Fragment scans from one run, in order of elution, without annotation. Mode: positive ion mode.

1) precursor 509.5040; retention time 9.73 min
175.9582	11
253.2608	13
253.9235	10
254.2470	100
255.2428	9
256.2604	9
282.2810	91
283.2842	13
299.3067	33
300.3077	13
310.3112	16
311.3031	9
444.9455	10
509.5092	78

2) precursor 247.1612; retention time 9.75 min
87.9788	4
124.0874	100
148.0856	6
161.0344	4
206.1400	6

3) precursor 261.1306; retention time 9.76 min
90.9757	10
126.0271	5
162.1046	2
168.9978	2
172.0826	3
178.1083	2
180.8698	2
189.1161	2
191.0784	3
201.2041	2
202.1770	2
204.9863	3
259.1223	2
261.1307	100

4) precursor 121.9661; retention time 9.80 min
93.0524	85
121.9670	100

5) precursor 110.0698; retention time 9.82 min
99.5153	5
108.5265	4
110.0713	100

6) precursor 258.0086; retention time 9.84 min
87.9745	17
90.9766	100
101.0713	6
104.0067	9
132.9897	5
138.1033	7
144.0186	12
148.0140	5
158.0749	7
164.0720	7
190.9047	5
201.0584	6
212.0767	7
215.1588	6

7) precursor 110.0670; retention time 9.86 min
100.9490	74
106.0140	100

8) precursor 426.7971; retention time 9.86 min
80.9474	36
82.0236	36
90.9741	89
107.9641	36
121.0605	46
140.0711	61
175.9545	48
190.0208	82
211.0397	39
216.9232	48
308.9467	62
327.3364	38
424.2120	39
425.2919	100

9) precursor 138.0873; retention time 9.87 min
85.1002	64
95.0611	50
96.0800	59
98.0606	84
111.0921	100
123.0782	77

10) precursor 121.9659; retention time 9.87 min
93.0437	15
121.9647	100

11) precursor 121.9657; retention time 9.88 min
121.9678	76
122.0712	32
122.0955	100

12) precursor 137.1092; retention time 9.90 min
96.0813	6
119.0609	5
121.0911	5
137.1066	100

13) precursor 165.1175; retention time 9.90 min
83.0618	12
124.0872	100
125.0849	12
148.0876	8

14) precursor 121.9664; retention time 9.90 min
107.0735	22
121.9663	100

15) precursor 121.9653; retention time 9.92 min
82.0630	17
121.9659	100

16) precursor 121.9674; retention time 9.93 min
121.0359	7
121.0725	22
121.9661	100
122.0673	39
122.0983	77
122.1238	14

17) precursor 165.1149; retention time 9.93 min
82.0666	4
83.0604	12
84.0429	4
124.0881	100
125.0690	7
125.0837	5
148.0850	13
165.1132	74

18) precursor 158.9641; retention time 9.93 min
90.9770	100
99.0553	16
100.0770	4
113.0757	9
116.0439	5
144.0726	5
158.9617	5

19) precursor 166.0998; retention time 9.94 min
124.0870	62
125.0777	6
148.0898	5
166.0987	100

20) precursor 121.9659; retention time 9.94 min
82.0587	12
106.0656	8
106.9984	10
121.9656	100

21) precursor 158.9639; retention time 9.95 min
90.9748	100
91.0807	7
117.0587	6
135.9811	6
145.0857	9

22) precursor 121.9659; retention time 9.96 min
79.0559	10
82.0650	17
120.0795	11
121.9654	100

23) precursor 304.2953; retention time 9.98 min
80.9483	16
90.9796	8
122.0220	9
168.0340	25
169.0311	21
170.0345	15
190.0190	19
191.0210	12
212.2354	26
213.2516	9
257.0052	10
263.1257	10
265.2991	9
304.2994	100

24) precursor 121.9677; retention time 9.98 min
82.0645	17
121.9653	100

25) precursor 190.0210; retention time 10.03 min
87.9765	52
104.0086	100
105.0069	12
107.9968	13
133.0712	7
136.0853	9
147.0054	9
147.0532	9
147.1027	6
148.0893	10
149.0235	6
174.0594	6
174.0940	10
190.0216	6

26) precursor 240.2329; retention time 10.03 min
80.9389	21
97.1043	38
113.0402	19
145.0773	24
175.9888	23
182.1044	36
187.1136	38
192.0765	34
199.2275	33
200.0991	36
240.2312	100

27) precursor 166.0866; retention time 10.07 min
84.0429	6
124.0864	100
125.0764	14
148.0877	10

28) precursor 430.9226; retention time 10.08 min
90.9737	8
158.9625	17
159.9628	6
162.9827	6
168.0368	6
222.9802	6
226.9517	100
283.0995	7
303.0136	6
305.1773	7
361.0704	6
369.2262	7
428.2833	6
429.2873	18

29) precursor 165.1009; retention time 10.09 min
124.0870	100
125.0802	8
147.0898	4
148.0877	19

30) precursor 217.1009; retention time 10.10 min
80.9477	100
82.9458	10
90.9772	45
149.0616	10
150.9796	15
156.9970	8
170.0989	11
175.1100	8
176.1241	10
177.1156	16
190.1116	10

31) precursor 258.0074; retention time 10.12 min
87.9802	10
90.9767	100
104.0094	16
120.9876	9
122.0187	8
171.9918	7
175.1004	8
189.9657	7
190.0241	13
191.0255	10
208.9127	8
216.1589	7
256.2591	8
256.3069	10

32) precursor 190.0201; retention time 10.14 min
87.9747	40
103.9867	9
104.0075	100
104.9996	22
123.0139	8
125.0689	8
130.0235	7
146.0690	6
147.0541	8
147.9337	8
148.0851	8
149.0860	12
150.1182	7
172.0927	7

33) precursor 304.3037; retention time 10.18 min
90.9769	6
91.0538	19
104.0110	16
155.9643	6
168.0402	27
170.0259	9
190.0204	19
212.2341	16
230.2443	6
237.0468	6
262.0888	6
285.1301	6
302.3063	12
304.3007	100

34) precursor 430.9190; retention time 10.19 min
90.9765	27
158.9629	21
162.0551	9
169.0270	9
170.0277	9
198.0222	8
226.9518	100
301.9515	9
311.2968	8
362.9249	10
415.2612	9
428.2983	20
429.2860	19
429.3133	22

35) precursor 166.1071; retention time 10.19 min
83.0613	5
84.0443	7
124.0875	100
125.0863	13

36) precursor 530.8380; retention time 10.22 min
90.9733	18
132.9879	7
155.9635	8
168.0501	9
190.0200	9
226.9516	100
236.7487	9
312.0210	7
315.0655	8
325.9953	9
328.9851	7
360.9663	8
390.4435	8
486.9620	8

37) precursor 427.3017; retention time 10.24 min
87.9774	9
90.9775	16
104.0060	8
147.0132	16
148.0188	8
158.9718	11
190.9733	8
216.9277	7
226.9496	13
258.8898	7
288.0944	10
370.1738	7
425.1851	11
427.3021	100

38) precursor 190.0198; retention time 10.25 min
87.9783	64
104.0084	100
104.0413	8
105.0068	11
105.0462	7
122.0091	5
125.0330	5
147.0128	5
147.9308	6
148.0324	5
165.9824	10
172.0912	15
173.0835	8
174.0922	5

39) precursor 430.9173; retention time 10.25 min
90.9754	38
158.9654	37
170.0378	12
201.1159	9
216.9269	11
224.9397	9
226.9506	100
286.9974	9
294.9375	12
351.0129	9
360.9991	9
428.3068	16
429.2323	9
429.2862	28

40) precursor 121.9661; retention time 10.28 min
80.9383	9
121.9664	100

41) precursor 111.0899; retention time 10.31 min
110.0707	28
110.1013	3
111.0558	6
111.0718	10
111.0918	100

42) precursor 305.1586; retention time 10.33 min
87.9768	9
91.0521	10
104.0088	3
147.0175	9
148.0179	3
151.0106	7
170.0287	12
190.0191	11
212.2354	16
258.0107	5
285.2937	4
303.1331	7
303.1983	4
305.1554	100

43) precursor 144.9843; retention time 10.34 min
121.9663	100
131.9626	16
144.9820	23

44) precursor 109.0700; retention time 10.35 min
108.0594	7
108.0795	11
109.0756	100

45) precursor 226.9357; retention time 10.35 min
90.9770	100
158.9643	17

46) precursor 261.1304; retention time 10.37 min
90.9771	5
110.0780	3
115.0506	3
117.9735	4
133.0631	4
148.9849	3
155.0754	6
192.0144	3
217.1290	2
221.1541	4
261.1317	100

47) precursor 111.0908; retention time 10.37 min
110.0501	7
110.0722	32
110.9424	8
111.0565	16
111.0691	22
111.0928	100

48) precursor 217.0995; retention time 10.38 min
80.9477	100
82.9446	9
90.9748	66
91.9790	10
125.0821	13
134.1043	16
148.9397	14
157.0261	14
158.9711	10
161.0785	7
173.9719	11
175.0803	8
176.0979	10
187.0929	12

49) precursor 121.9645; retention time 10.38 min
96.0810	7
121.9664	100

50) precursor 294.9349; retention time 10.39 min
90.9764	100
91.9849	12
95.0518	9
107.0636	9
158.9630	31
168.0343	11
169.0400	7
205.1574	9
222.1185	9
226.9509	53
228.9533	8
230.9950	10
290.2289	8
293.1771	8

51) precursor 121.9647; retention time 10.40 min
80.9391	5
121.9659	100

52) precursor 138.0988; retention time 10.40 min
97.0809	9
110.0753	5
138.1025	100

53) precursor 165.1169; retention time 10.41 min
83.0597	9
124.0866	100
125.0793	14
126.0684	5
148.0844	12
148.1057	4

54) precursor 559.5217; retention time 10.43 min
90.9761	9
139.0364	7
151.0116	7
158.9627	19
170.0318	11
216.9223	7
226.9562	21
273.1559	7
311.2961	6
378.3268	6
424.9085	7
448.4820	7
557.4011	8
559.5185	100

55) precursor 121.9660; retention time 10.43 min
118.8934	10
121.9656	100

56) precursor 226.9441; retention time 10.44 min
90.9768	100
158.9649	41
184.0234	8

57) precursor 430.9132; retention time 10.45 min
90.9757	25
158.9653	17
161.0233	10
177.1158	10
184.8635	17
226.9507	100
258.0042	10
294.9200	17
297.0095	15
342.9680	11
362.9276	16
429.0775	10
429.2393	13
429.2867	56

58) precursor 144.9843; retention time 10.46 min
121.9661	100
131.9613	23
144.9819	26

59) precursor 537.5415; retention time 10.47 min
147.0155	9
158.9586	8
168.0358	7
175.0351	11
233.0287	8
251.8366	6
281.2954	27
282.2805	100
283.2820	30
284.2875	11
299.3062	25
300.3179	7
311.2928	8
327.1055	7

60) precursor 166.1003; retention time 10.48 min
83.0614	7
84.0443	5
124.0869	88
125.0844	13
148.0889	7
166.0973	100

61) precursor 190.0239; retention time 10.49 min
87.9758	26
104.0085	100
104.9944	5
124.9605	6
125.0714	6
130.0276	10
131.0284	5
135.0890	6
147.0120	25
147.0513	13
149.0780	8
161.1093	6
162.1022	6
173.0950	6

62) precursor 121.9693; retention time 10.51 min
108.9447	6
121.9663	100

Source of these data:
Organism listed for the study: Homo sapiens
Mass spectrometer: maXis
Study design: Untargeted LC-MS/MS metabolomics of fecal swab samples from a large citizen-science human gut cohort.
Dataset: AmericanGut3K dataset
Keywords: Fecal
